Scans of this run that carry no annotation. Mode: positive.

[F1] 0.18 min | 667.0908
mz,norm. int.
623.0359,23
622.0294,100
621.9495,5
540.0106,15

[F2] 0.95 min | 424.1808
mz,norm. int.
304.1181,4
303.1164,24
293.1635,6
287.1078,5
286.1105,15
285.1060,100
281.1367,4
249.1147,6
188.0701,4
147.0446,6
122.0719,9

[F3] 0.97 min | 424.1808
mz,norm. int.
406.1755,3
303.1157,22
293.1617,7
287.1047,5
286.1072,19
285.1056,100
281.1388,7
275.1488,4
254.0884,4
249.1160,9
147.0447,9
122.0718,8

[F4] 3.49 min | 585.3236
mz,norm. int.
583.3251,18
582.3215,59
565.2969,20
552.3121,27
551.3093,100
540.2993,20
535.2864,6
534.2810,19
510.2902,6
509.2859,20
452.2072,6
425.2174,6
343.1983,33
322.0766,12
321.0763,10
296.1009,16
295.0979,16
291.1637,38
291.0646,9
276.1583,27
265.0864,13
254.1505,21
226.1552,12
215.1387,11
189.1254,6
157.1056,7
155.0812,21
131.1287,11

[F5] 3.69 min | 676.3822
mz,norm. int.
676.3870,100
658.3813,6
656.3575,10
655.3497,16
627.3583,11
556.2910,4
547.3390,4
434.2586,13
400.1938,5
399.1867,15
347.2286,16
330.1706,5
313.1643,7
312.1548,20
303.1648,9
302.1694,4
267.1463,6
260.1969,19
243.1678,4
243.1333,12
234.1076,11
225.1228,19
217.1345,4
216.1354,26
136.0770,4
133.0615,4
129.1025,35
86.0976,10

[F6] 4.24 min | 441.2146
mz,norm. int.
441.2106,35
439.1921,8
424.1702,5
423.2051,9
297.1070,5
296.1028,21
295.0970,100
293.0779,5
291.0704,9
278.0919,5
277.0842,21
268.1085,8
267.1022,21
265.0911,14
264.0757,10
263.0700,27
249.0909,6
235.0790,14
209.0925,6
207.0802,12
148.1213,6
147.1263,15
120.0815,11

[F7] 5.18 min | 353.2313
mz,norm. int.
353.2292,100
351.1821,14
287.1150,4
269.1023,5
247.0827,4

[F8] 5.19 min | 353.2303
mz,norm. int.
353.2297,100
351.1820,15
287.1153,9
247.0856,5

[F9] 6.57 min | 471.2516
mz,norm. int.
469.3252,4
448.1906,5
447.1801,13
432.2198,14
431.2197,100
413.2073,11
351.2502,6
333.2437,4
312.2612,6
311.2597,40
195.0044,13
176.9910,4
120.9673,7

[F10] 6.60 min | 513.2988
mz,norm. int.
513.2999,4
476.3138,5
458.2365,17
457.2340,100
312.2618,3
311.2596,20
184.0740,5
146.9814,17
104.1076,33
86.0978,5

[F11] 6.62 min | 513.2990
mz,norm. int.
476.3155,4
458.2384,16
457.2340,100
312.2630,10
311.2593,32
311.1927,4
184.0739,7
146.9824,17
104.1081,43

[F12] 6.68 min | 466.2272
mz,norm. int.
448.2157,6
410.1648,21
405.1594,5
392.1553,15
364.1604,6
346.2105,5
346.1495,6
345.2065,18
317.2125,10
292.1526,8
291.1582,11
290.1472,23
289.1430,100
272.1355,10
271.1333,36
261.1462,8
253.1202,7
236.0921,6
235.0978,19
229.0857,9
217.0827,6
209.0788,5
205.0847,8
201.0730,6
200.0754,86
176.0761,12
159.0480,20
154.0704,11

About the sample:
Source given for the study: food fermentation metagenome
Acquired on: maXis
Preparation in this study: Standard ethanol extraction; C18 reversed-phase UHPLC, Bruker maXis Impact QTOF, positive polarity LC-MS/MS.
Extract: ethanol
Food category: Yeast
Material: European Ale Yeast
Method: C18 RP-UHPLC, positive polarity, maXis Impact
Data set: GFOP - Food - Plate18 fermentedLQ
Keywords: Global FoodOmics, GFOP, food, fermented, liquid, beverage
